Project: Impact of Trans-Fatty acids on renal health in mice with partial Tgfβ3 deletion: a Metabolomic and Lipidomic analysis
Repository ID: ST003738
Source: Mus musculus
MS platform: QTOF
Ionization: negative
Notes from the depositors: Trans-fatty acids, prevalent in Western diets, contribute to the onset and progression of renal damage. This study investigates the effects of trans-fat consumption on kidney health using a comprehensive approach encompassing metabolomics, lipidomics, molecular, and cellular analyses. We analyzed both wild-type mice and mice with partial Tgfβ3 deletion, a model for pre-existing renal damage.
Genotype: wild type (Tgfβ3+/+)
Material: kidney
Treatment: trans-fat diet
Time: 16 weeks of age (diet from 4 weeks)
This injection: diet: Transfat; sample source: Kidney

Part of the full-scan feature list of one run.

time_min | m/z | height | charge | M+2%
0.76 | 78.959 | 9.6e3 | - | -
0.76 | 200.881 | 9.3e3 | - | -
0.76 | 273.910 | 9.2e3 | - | -
0.76 | 143.865 | 9.0e3 | - | -
0.76 | 184.878 | 7.6e3 | - | -
0.76 | 218.103 | 7.5e3 | - | -
0.76 | 290.874 | 7.4e3 | - | -
0.76 | 442.125 | 7.1e3 | - | -
0.76 | 288.876 | 7.1e3 | - | -
0.76 | 177.845 | 6.4e3 | - | -
0.76 | 179.841 | 6.1e3 | - | -
0.76 | 309.886 | 5.4e3 | - | -
0.76 | 241.011 | 5.2e3 | - | -
0.76 | 165.836 | 4.7e3 | - | -
0.76 | 171.006 | 4.6e3 | - | -
0.76 | 157.844 | 3.7e3 | - | -
0.76 | 311.884 | 3.6e3 | - | -
0.76 | 275.909 | 3.6e3 | - | -
0.76 | 115.003 | 3.6e3 | - | -
0.78 | 187.041 | 3.3e4 | - | -
0.78 | 89.024 | 2.3e4 | - | -
0.78 | 955.972 | 1.8e4 | 1 | 31
0.78 | 115.020 | 1.8e4 | - | -
0.78 | 346.127 | 1.6e4 | 1 | -
0.78 | 186.044 | 9.8e3 | - | -
0.78 | 305.918 | 9.7e3 | - | -
0.78 | 219.845 | 8.2e3 | - | -
0.78 | 217.053 | 8.2e3 | - | -
0.78 | 367.926 | 7.8e3 | - | -
0.78 | 148.908 | 7.4e3 | - | -
0.78 | 274.917 | 6.9e3 | - | -
0.78 | 362.935 | 6.4e3 | - | -
0.78 | 229.882 | 6.0e3 | - | -
0.78 | 149.898 | 4.7e3 | - | -
0.78 | 369.924 | 4.7e3 | - | -
0.78 | 170.869 | 4.7e3 | - | -
0.78 | 530.141 | 4.4e3 | - | -
0.78 | 650.140 | 3.8e3 | - | -
0.79 | 178.920 | 3.8e4 | - | -
0.79 | 118.899 | 1.5e4 | - | -
0.79 | 180.917 | 1.4e4 | - | -
0.79 | 217.930 | 7.1e3 | - | -
0.79 | 120.897 | 6.0e3 | - | -
0.79 | 106.899 | 5.3e3 | - | -
0.79 | 114.025 | 3.7e3 | - | -
0.81 | 302.101 | 3.2e4 | 1 | -
0.81 | 96.961 | 9.2e3 | - | -
0.81 | 660.168 | 7.7e3 | 1 | -
0.81 | 213.056 | 5.9e3 | - | -
0.81 | 106.935 | 5.1e3 | - | -
0.81 | 188.948 | 4.5e3 | - | -
0.81 | 122.876 | 4.5e3 | - | -
0.81 | 363.926 | 4.4e3 | - | -
0.81 | 176.908 | 3.5e3 | - | -
0.83 | 126.881 | 2.8e4 | - | -
0.83 | 128.878 | 1.7e4 | - | -
0.83 | 144.959 | 1.2e4 | - | -
0.83 | 91.912 | 5.9e3 | - | -
0.83 | 150.980 | 3.9e3 | - | -
0.83 | 382.002 | 3.8e3 | - | -
0.84 | 373.954 | 1.3e4 | 1 | 44
0.84 | 90.904 | 1.2e4 | - | -
0.84 | 328.958 | 6.4e3 | - | -
0.84 | 254.937 | 5.3e3 | - | -
0.84 | 447.974 | 4.7e3 | 1 | 50
0.84 | 176.980 | 4.2e3 | - | -
0.84 | 299.935 | 3.9e3 | - | -
0.86 | 92.920 | 1.6e4 | - | -
0.86 | 94.917 | 5.7e3 | - | -
0.86 | 342.005 | 5.1e3 | - | -
0.86 | 92.902 | 4.8e3 | - | -
0.86 | 402.026 | 3.6e3 | - | -
0.88 | 180.900 | 5.3e3 | - | -
0.89 | 136.984 | 1.5e4 | - | -
0.89 | 96.968 | 1.3e4 | - | -
0.89 | 136.910 | 1.3e4 | - | -
0.89 | 251.096 | 1.2e4 | 1 | -
0.91 | 126.996 | 3.5e4 | 1 | 32
0.91 | 262.971 | 6.0e3 | - | -
0.91 | 465.980 | 4.8e3 | 1 | 46
0.91 | 288.971 | 4.2e3 | - | -
0.91 | 272.926 | 3.9e3 | - | -
0.91 | 399.921 | 3.9e3 | - | -
0.91 | 183.938 | 3.6e3 | - | -
0.91 | 303.945 | 3.6e3 | - | -
0.91 | 227.929 | 3.5e3 | - | -
0.93 | 135.902 | 3.7e3 | - | -
0.94 | 152.904 | 9.2e3 | - | -
0.94 | 166.920 | 6.7e3 | 1 | 11
1.08 | 269.123 | 4.3e3 | - | -
1.08 | 151.897 | 4.2e3 | - | -
1.13 | 289.088 | 4.0e3 | - | -
1.23 | 102.949 | 3.6e4 | - | -
1.29 | 100.953 | 3.5e3 | - | -
1.38 | 58.959 | 1.1e4 | - | -
1.38 | 417.229 | 5.2e3 | 1 | -
1.39 | 265.149 | 1.2e5 | 1 | 5
1.39 | 96.961 | 1.7e4 | - | -
1.46 | 190.929 | 2.3e4 | 1 | -
1.48 | 297.154 | 2.2e4 | 1 | 5
1.51 | 336.859 | 9.2e3 | - | -
1.53 | 129.881 | 5.3e3 | - | -
1.56 | 309.175 | 5.0e4 | 1 | -
1.61 | 279.164 | 3.7e3 | - | -
1.64 | 666.060 | 1.2e4 | 1 | 17
1.66 | 353.201 | 3.0e4 | 1 | 5
1.66 | 217.861 | 7.8e3 | - | -
1.71 | 397.227 | 1.6e4 | 1 | 7
1.73 | 441.254 | 7.2e3 | 1 | -
1.73 | 183.012 | 3.6e3 | - | -
1.74 | 311.169 | 9.0e4 | 1 | 5
1.74 | 485.279 | 3.6e3 | - | -
1.78 | 173.871 | 6.6e3 | - | -
1.81 | 297.244 | 5.7e3 | 1 | -
1.91 | 293.180 | 5.3e4 | 1 | 5
1.91 | 218.869 | 3.9e3 | 1 | -
1.94 | 146.939 | 3.2e4 | - | -
2.03 | 307.856 | 8.4e3 | - | -
2.06 | 325.185 | 1.2e5 | 1 | 5
2.11 | 329.030 | 8.8e3 | - | -
2.16 | 544.269 | 5.2e3 | 1 | -
2.18 | 500.279 | 3.5e4 | 1 | -
2.18 | 612.331 | 1.2e4 | 1 | -
2.18 | 303.234 | 4.7e3 | 1 | -
2.18 | 528.310 | 3.6e3 | 1 | -
2.19 | 337.206 | 1.8e4 | 1 | -
2.21 | 564.332 | 2.8e4 | 1 | -
2.21 | 588.332 | 2.4e4 | 1 | -
2.21 | 206.988 | 5.1e3 | - | -
2.21 | 504.310 | 3.9e3 | 1 | -
2.29 | 524.279 | 1.3e4 | 1 | -
2.29 | 154.975 | 4.0e3 | - | -
2.33 | 381.232 | 1.0e4 | 1 | -
2.34 | 500.279 | 3.8e4 | 1 | 5
2.34 | 476.279 | 7.1e3 | 1 | -
2.41 | 483.273 | 6.4e3 | 1 | -
2.41 | 425.259 | 5.4e3 | 1 | -
2.46 | 294.995 | 9.0e3 | - | -
2.48 | 339.201 | 5.8e4 | 1 | 5
2.48 | 509.289 | 3.9e3 | 1 | -
2.54 | 736.138 | 5.3e3 | 1 | 21
2.54 | 590.346 | 4.2e3 | 1 | -
2.61 | 452.279 | 1.5e4 | 1 | 5
2.61 | 180.975 | 1.3e4 | 1 | -
2.63 | 180.990 | 5.8e3 | - | -
2.63 | 496.269 | 5.7e3 | 1 | -
2.64 | 255.011 | 6.5e3 | - | -
2.68 | 226.998 | 4.9e3 | - | -
2.71 | 540.332 | 4.9e4 | 1 | 6
2.71 | 480.310 | 8.5e3 | 1 | -
2.74 | 321.211 | 5.2e3 | 1 | -
2.93 | 206.988 | 5.5e3 | - | -
2.94 | 478.295 | 2.6e4 | 1 | -
2.99 | 180.990 | 5.4e3 | - | -
3.03 | 522.285 | 1.4e4 | 1 | 7
3.03 | 685.402 | 4.1e3 | 1 | -
3.08 | 567.350 | 4.6e3 | - | -
3.13 | 566.347 | 1.5e4 | - | -
3.19 | 436.284 | 6.4e3 | 1 | -
3.26 | 599.321 | 1.6e4 | 1 | 7
3.38 | 147.965 | 4.5e3 | - | -
3.46 | 526.352 | 4.2e3 | - | -
3.49 | 480.310 | 4.5e3 | 1 | -
3.56 | 462.300 | 9.0e3 | 1 | -
3.59 | 206.988 | 5.6e3 | - | -
3.64 | 500.208 | 6.3e3 | 1 | 11
3.81 | 480.311 | 3.7e4 | 1 | 5
3.81 | 524.301 | 3.2e4 | 1 | 6
3.81 | 327.234 | 1.1e4 | 1 | -
3.81 | 437.268 | 3.8e3 | 1 | -
3.88 | 303.234 | 2.0e4 | 1 | -
3.88 | 449.164 | 5.7e3 | 1 | 20
3.96 | 508.342 | 4.3e3 | - | -
3.98 | 568.363 | 2.9e4 | 1 | 7
4.19 | 206.988 | 6.4e3 | - | -
4.21 | 180.990 | 6.1e3 | - | -
4.38 | 432.182 | 3.9e3 | 1 | -
4.39 | 401.164 | 7.6e3 | 1 | 29
4.39 | 547.094 | 5.4e3 | 1 | 36
4.39 | 417.209 | 4.0e3 | 1 | -
4.41 | 391.209 | 5.0e3 | 1 | -
4.41 | 446.162 | 4.4e3 | 1 | -
4.53 | 206.988 | 6.1e3 | - | -
4.59 | 180.990 | 5.0e3 | - | -
4.63 | 464.315 | 5.1e3 | 1 | -
4.66 | 329.249 | 4.4e3 | 1 | -
4.68 | 191.954 | 3.7e3 | - | -
4.71 | 206.988 | 6.2e3 | - | -
4.93 | 427.179 | 5.1e3 | 1 | -
4.98 | 502.224 | 8.2e3 | 1 | 8
5.41 | 465.306 | 8.1e4 | 1 | 7
5.68 | 206.988 | 6.3e3 | - | -
5.98 | 320.887 | 4.4e3 | - | -
6.01 | 252.997 | 6.7e3 | - | -
6.03 | 180.990 | 5.2e3 | - | -
6.26 | 474.193 | 3.8e3 | - | -
6.26 | 460.214 | 3.8e3 | 1 | -
6.28 | 429.195 | 6.1e3 | 1 | 27
6.28 | 575.126 | 3.5e3 | 1 | 40
6.46 | 206.988 | 6.0e3 | - | -
6.79 | 270.971 | 3.5e3 | - | -
7.31 | 224.965 | 4.1e3 | - | -
7.34 | 180.990 | 4.4e3 | - | -
7.69 | 754.077 | 4.8e3 | - | -
7.84 | 180.990 | 4.1e3 | - | -
8.24 | 281.010 | 1.1e4 | - | -
8.76 | 459.004 | 4.9e3 | - | -
8.78 | 293.987 | 3.5e3 | - | -
8.88 | 356.030 | 3.9e3 | - | -
8.91 | 458.003 | 1.5e4 | - | -
8.91 | 254.937 | 3.6e3 | - | -
9.01 | 375.951 | 5.2e3 | - | -
9.11 | 328.956 | 4.3e3 | - | -
9.13 | 383.983 | 4.9e4 | - | -
9.16 | 447.976 | 4.7e3 | - | -
9.19 | 355.029 | 1.5e4 | - | -
9.19 | 373.954 | 1.1e4 | 1 | -
9.19 | 385.982 | 6.8e3 | - | -
9.19 | 339.988 | 4.4e3 | - | -
9.21 | 384.984 | 1.3e4 | - | -
9.21 | 381.988 | 3.5e3 | - | -
9.23 | 299.937 | 3.7e3 | - | -
9.28 | 532.022 | 8.1e3 | - | -
9.39 | 994.936 | 7.6e3 | - | -
9.41 | 547.323 | 4.3e4 | 1 | 7
9.41 | 677.208 | 4.0e3 | 1 | 18
9.43 | 566.247 | 2.4e4 | 1 | 35
9.43 | 521.324 | 1.9e4 | 1 | 7
9.43 | 576.276 | 1.4e4 | 1 | 10
9.43 | 556.218 | 1.2e4 | 1 | 61
9.43 | 174.956 | 9.3e3 | - | -
9.43 | 533.343 | 4.5e3 | 1 | -
9.43 | 519.328 | 3.8e3 | 1 | -
9.44 | 338.873 | 5.0e3 | - | -
9.83 | 776.499 | 2.3e4 | 1 | 16
9.86 | 329.030 | 6.2e3 | 1 | -
10.16 | 904.600 | 7.3e3 | 1 | 21
10.39 | 255.011 | 4.5e3 | - | -
10.46 | 355.029 | 1.4e4 | 1 | -
10.51 | 294.994 | 9.2e3 | - | -
10.53 | 252.997 | 6.1e3 | - | -
10.76 | 281.010 | 1.1e4 | - | -
10.88 | 922.610 | 5.6e3 | 1 | 25
11.09 | 778.515 | 3.0e4 | 1 | 17
11.11 | 1068.668 | 4.7e3 | 1 | 25
11.38 | 745.551 | 5.1e4 | 1 | 11
11.38 | 906.616 | 1.2e4 | 1 | 18
11.43 | 265.972 | 3.9e3 | - | -
11.44 | 180.990 | 3.5e3 | - | -
11.73 | 733.550 | 5.4e3 | 1 | -
11.74 | 328.956 | 5.8e3 | - | -
11.79 | 459.004 | 5.8e3 | - | -
11.89 | 374.955 | 3.6e3 | - | -
12.08 | 375.951 | 6.2e3 | - | -
12.14 | 744.563 | 5.4e3 | - | -
12.18 | 373.954 | 1.4e4 | - | -
12.19 | 580.495 | 1.8e4 | 1 | 10
12.21 | 679.412 | 3.9e3 | - | -
12.29 | 447.975 | 5.2e3 | - | -
12.29 | 254.937 | 4.7e3 | - | -
12.36 | 819.517 | 3.8e3 | 1 | -
12.41 | 460.002 | 3.6e3 | - | -
12.43 | 264.966 | 8.3e3 | - | -
12.43 | 339.988 | 4.4e3 | - | -
12.43 | 370.004 | 4.3e3 | - | -
12.44 | 383.983 | 5.7e4 | 1 | -
12.44 | 607.041 | 3.5e3 | - | -
12.46 | 893.494 | 1.3e4 | 1 | 30
12.46 | 687.545 | 1.2e4 | 1 | -
12.46 | 878.511 | 5.8e3 | - | -
12.48 | 747.569 | 4.8e5 | 1 | 8
12.48 | 815.554 | 1.9e4 | 1 | -
12.48 | 338.985 | 1.4e4 | - | -
12.49 | 892.488 | 1.1e4 | - | -
12.56 | 309.964 | 1.5e4 | 1 | -
12.58 | 293.987 | 4.7e3 | - | -
12.61 | 458.003 | 1.7e4 | - | -
12.61 | 532.021 | 9.7e3 | - | -
12.63 | 881.518 | 1.1e4 | 1 | -
12.63 | 774.529 | 4.4e3 | - | -
12.66 | 771.518 | 5.4e3 | - | -
12.69 | 533.022 | 4.2e3 | - | -
12.71 | 833.518 | 7.9e3 | 1 | -
12.74 | 760.492 | 5.1e3 | 1 | -
12.76 | 769.502 | 4.0e3 | 1 | -
12.78 | 857.519 | 3.3e4 | 1 | -
12.81 | 736.492 | 8.1e3 | 1 | 16
12.81 | 220.976 | 7.4e3 | - | -
12.83 | 859.524 | 4.4e3 | 1 | -
12.88 | 719.486 | 4.9e3 | 1 | -
13.01 | 750.530 | 5.2e3 | - | -
13.04 | 385.982 | 8.1e3 | - | -
13.04 | 235.926 | 3.6e3 | - | -
13.09 | 299.936 | 4.3e3 | - | -
13.13 | 848.546 | 9.0e3 | 1 | -
13.18 | 824.545 | 9.4e3 | 1 | -
13.21 | 809.523 | 9.2e3 | 1 | -
13.28 | 800.545 | 1.5e4 | 1 | -
13.29 | 786.508 | 1.3e4 | 1 | -
13.33 | 773.581 | 8.0e3 | - | -
13.36 | 745.503 | 1.4e4 | 1 | 14
13.36 | 808.549 | 6.9e3 | - | -
13.36 | 875.564 | 5.5e3 | - | -
13.39 | 774.583 | 3.8e3 | 1 | -
13.41 | 907.533 | 3.9e3 | 1 | 23
13.43 | 582.512 | 6.3e4 | 1 | 9
13.43 | 874.560 | 1.0e4 | - | -
13.44 | 681.428 | 1.5e4 | 1 | 13
13.44 | 671.398 | 4.1e3 | 1 | 39
13.46 | 859.534 | 9.1e3 | 1 | 20
13.56 | 883.536 | 7.4e4 | 1 | 15
13.68 | 776.546 | 9.8e4 | 1 | 10
13.71 | 762.509 | 9.6e4 | 1 | 12
13.71 | 830.495 | 5.8e3 | 1 | 19
13.71 | 908.436 | 4.2e3 | 1 | 35
13.73 | 782.498 | 2.6e4 | 1 | -
13.74 | 744.497 | 5.0e3 | - | -
13.76 | 996.489 | 4.0e3 | 1 | -
13.78 | 918.547 | 9.6e3 | 1 | -
13.78 | 606.040 | 6.7e3 | - | -
13.79 | 850.563 | 2.3e5 | 1 | -
13.83 | 714.508 | 2.9e4 | 1 | 14
13.83 | 178.978 | 6.6e3 | - | -
13.86 | 806.496 | 1.5e4 | 1 | -
13.86 | 883.430 | 6.8e3 | - | -
13.88 | 738.510 | 2.9e5 | 1 | 9
13.88 | 253.919 | 3.8e3 | - | -
13.89 | 884.436 | 9.7e3 | 1 | 30
13.91 | 721.502 | 1.3e4 | 1 | -
13.91 | 843.539 | 8.0e3 | 1 | -
13.94 | 871.550 | 5.3e3 | - | -
13.96 | 134.988 | 7.0e3 | - | -
13.98 | 834.565 | 3.1e4 | - | -
13.98 | 192.992 | 9.5e3 | - | -
13.99 | 805.569 | 4.8e3 | - | -
13.99 | 948.489 | 4.1e3 | 1 | -
13.99 | 1003.509 | 3.6e3 | - | -
14.01 | 826.563 | 2.7e5 | 1 | -
14.01 | 162.983 | 1.5e4 | - | -
14.01 | 902.113 | 9.9e3 | - | -
14.03 | 802.563 | 2.3e5 | - | -
14.04 | 206.974 | 1.8e4 | - | -
14.04 | 835.564 | 1.7e4 | - | -
14.04 | 894.547 | 1.0e4 | 1 | -
14.06 | 870.549 | 8.7e3 | - | -
14.06 | 904.112 | 6.2e3 | - | -
14.06 | 828.095 | 6.0e3 | 1 | 55
14.06 | 972.489 | 4.5e3 | 1 | 46
14.08 | 803.565 | 1.0e5 | 1 | -
14.09 | 118.993 | 5.9e3 | - | -
14.16 | 680.058 | 5.5e3 | - | -
14.18 | 885.548 | 9.2e3 | 1 | -
14.21 | 770.513 | 2.6e4 | 1 | 20
14.21 | 903.113 | 7.2e3 | - | -
14.24 | 810.561 | 8.5e3 | 1 | -
14.28 | 856.510 | 5.7e3 | 1 | -
14.29 | 788.525 | 1.2e5 | 1 | 12
14.29 | 784.512 | 5.8e3 | 1 | -
14.33 | 775.597 | 1.5e4 | 1 | 15
14.33 | 934.452 | 4.7e3 | - | -
14.33 | 690.508 | 3.6e3 | 1 | -
14.34 | 808.514 | 4.8e4 | 1 | 14
14.36 | 742.532 | 7.9e3 | 1 | -
14.36 | 860.580 | 6.8e3 | - | -
14.41 | 876.576 | 2.0e4 | 1 | -
14.44 | 740.524 | 6.7e4 | 1 | -
14.46 | 924.491 | 5.3e3 | - | -
14.48 | 718.538 | 4.8e3 | 1 | -
14.49 | 778.563 | 3.2e5 | 1 | 9
14.49 | 846.548 | 1.2e4 | 1 | 17
14.49 | 1044.932 | 4.9e3 | - | -
14.49 | 955.512 | 4.3e3 | - | -
14.51 | 832.511 | 2.4e4 | 1 | 13
14.51 | 909.446 | 1.2e4 | - | -
14.53 | 764.527 | 5.4e5 | 1 | 10
14.54 | 909.549 | 1.8e4 | 1 | 18
14.54 | 910.452 | 1.8e4 | 1 | 28
14.54 | 978.440 | 4.8e3 | 1 | 41
14.54 | 900.498 | 4.7e3 | 1 | 21
14.58 | 861.553 | 1.5e4 | 1 | 15
14.58 | 869.554 | 5.6e3 | - | -
14.58 | 165.041 | 4.0e3 | - | -
14.66 | 888.558 | 7.9e3 | - | -
14.69 | 885.553 | 3.1e5 | 1 | 12
14.69 | 747.518 | 6.1e4 | - | -
14.69 | 985.473 | 5.3e3 | 1 | 35
14.69 | 814.501 | 3.9e3 | 1 | 27
14.71 | 828.577 | 9.2e4 | - | -
14.72 | 746.514 | 7.5e4 | - | -
14.72 | 953.535 | 7.6e3 | 1 | -
14.72 | 791.541 | 4.6e3 | - | -
14.72 | 896.562 | 4.5e3 | 1 | -
14.77 | 852.577 | 1.2e5 | 1 | -
14.77 | 829.580 | 4.4e4 | 1 | 6
14.77 | 920.562 | 5.3e3 | 1 | 21
14.81 | 762.565 | 1.5e4 | 1 | -
14.81 | 752.523 | 5.0e3 | 1 | 25
14.87 | 790.525 | 6.9e3 | - | -
14.89 | 722.515 | 1.3e5 | 1 | 10
14.89 | 868.441 | 4.7e3 | 1 | 32
